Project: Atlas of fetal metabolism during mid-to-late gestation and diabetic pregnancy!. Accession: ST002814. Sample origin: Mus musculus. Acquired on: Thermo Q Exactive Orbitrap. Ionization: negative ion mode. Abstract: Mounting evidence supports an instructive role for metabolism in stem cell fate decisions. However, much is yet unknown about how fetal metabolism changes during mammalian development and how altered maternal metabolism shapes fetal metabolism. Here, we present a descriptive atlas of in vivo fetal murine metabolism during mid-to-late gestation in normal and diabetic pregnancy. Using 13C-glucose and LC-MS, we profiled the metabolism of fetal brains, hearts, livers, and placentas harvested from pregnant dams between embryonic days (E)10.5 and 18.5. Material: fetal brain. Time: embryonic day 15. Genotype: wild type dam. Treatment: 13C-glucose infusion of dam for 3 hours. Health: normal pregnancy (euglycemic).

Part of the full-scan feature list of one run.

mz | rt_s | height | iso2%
303.0089 | 312 | 1.2e5 | -
115.0015 | 312 | 8.6e4 | -
373.0511 | 312 | 8.5e4 | -
325.0335 | 312 | 6.8e4 | -
154.0486 | 312 | 6.7e4 | -
106.9416 | 312 | 6.5e4 | -
225.0317 | 312 | 6.3e4 | -
80.9724 | 312 | 6.3e4 | -
380.9857 | 312 | 5.5e4 | -
420.1243 | 312 | 5.1e4 | -
265.0074 | 312 | 4.3e4 | -
103.9182 | 312 | 4.0e4 | -
157.0233 | 312 | 3.5e4 | -
129.0110 | 312 | 2.8e4 | -
636.1927 | 312 | 2.6e4 | -
78.9567 | 312 | 2.6e4 | -
450.9761 | 312 | 2.4e4 | -
447.0878 | 312 | 2.4e4 | -
113.0587 | 312 | 2.1e4 | -
182.9286 | 312 | 2.0e4 | -
203.0519 | 312 | 1.7e4 | -
421.0612 | 315 | 2.0e5 | -
317.0157 | 315 | 1.2e5 | -
199.0451 | 315 | 1.1e5 | -
293.1121 | 315 | 5.2e4 | -
121.0486 | 315 | 4.3e4 | -
422.1401 | 315 | 3.6e4 | -
407.0652 | 315 | 3.2e4 | -
443.0428 | 315 | 2.9e4 | -
381.0643 | 315 | 2.8e4 | -
411.0275 | 315 | 2.7e4 | -
236.9913 | 315 | 2.6e4 | -
437.0352 | 315 | 2.2e4 | -
169.0850 | 315 | 1.6e4 | -
297.0121 | 315 | 1.6e4 | -
250.1427 | 315 | 1.5e4 | -
536.1246 | 315 | 1.3e4 | -
72.9913 | 315 | 1.0e4 | -
391.0295 | 318 | 1.2e5 | -
199.0684 | 318 | 1.1e5 | -
191.0482 | 318 | 1.1e5 | -
190.9906 | 318 | 9.9e4 | -
199.0072 | 318 | 9.3e4 | -
191.0247 | 318 | 6.5e4 | -
191.0359 | 318 | 5.4e4 | -
199.0544 | 318 | 5.2e4 | -
413.0433 | 318 | 5.1e4 | -
199.0168 | 318 | 4.3e4 | -
190.9994 | 318 | 4.2e4 | -
399.0477 | 318 | 3.5e4 | -
388.0781 | 318 | 3.4e4 | -
632.1472 | 318 | 3.1e4 | -
390.0334 | 318 | 3.1e4 | -
621.1046 | 318 | 3.1e4 | -
610.1650 | 318 | 2.6e4 | -
129.0077 | 318 | 2.5e4 | -
446.1642 | 318 | 2.0e4 | -
127.0380 | 318 | 2.0e4 | -
409.0717 | 318 | 1.7e4 | -
441.0795 | 318 | 1.6e4 | -
219.0752 | 318 | 1.6e4 | -
372.9676 | 321 | 1.8e5 | -
99.0066 | 321 | 1.8e5 | -
199.0039 | 321 | 1.4e5 | -
381.0280 | 321 | 1.2e5 | -
442.1197 | 321 | 5.7e4 | -
212.9995 | 321 | 5.2e4 | -
371.9713 | 321 | 5.0e4 | -
129.0222 | 321 | 4.8e4 | -
363.1031 | 321 | 4.6e4 | -
402.1040 | 321 | 4.6e4 | -
412.1064 | 321 | 3.9e4 | -
261.0038 | 321 | 3.6e4 | -
373.0986 | 321 | 3.6e4 | -
261.0099 | 321 | 3.2e4 | -
184.9312 | 321 | 3.0e4 | -
393.1136 | 321 | 2.7e4 | -
414.1220 | 321 | 2.6e4 | -
129.0213 | 321 | 2.6e4 | -
94.9909 | 321 | 1.9e4 | -
129.0236 | 321 | 1.9e4 | -
464.1012 | 321 | 1.7e4 | -
246.9596 | 321 | 1.4e4 | -
379.0123 | 321 | 1.3e4 | -
146.0800 | 324 | 1.7e5 | -
190.9881 | 324 | 1.3e5 | -
191.0084 | 324 | 1.2e5 | -
191.0059 | 324 | 4.6e4 | -
217.0136 | 324 | 3.5e4 | -
364.9819 | 324 | 2.8e4 | -
191.0031 | 324 | 2.8e4 | -
109.0386 | 324 | 2.5e4 | -
113.0336 | 324 | 1.7e4 | -
206.0646 | 324 | 1.6e4 | -
191.0450 | 327 | 1.3e5 | -
351.0682 | 327 | 1.3e5 | -
115.0015 | 327 | 9.3e4 | -
191.0104 | 327 | 8.9e4 | -
343.0503 | 327 | 8.7e4 | -
116.0824 | 327 | 8.5e4 | -
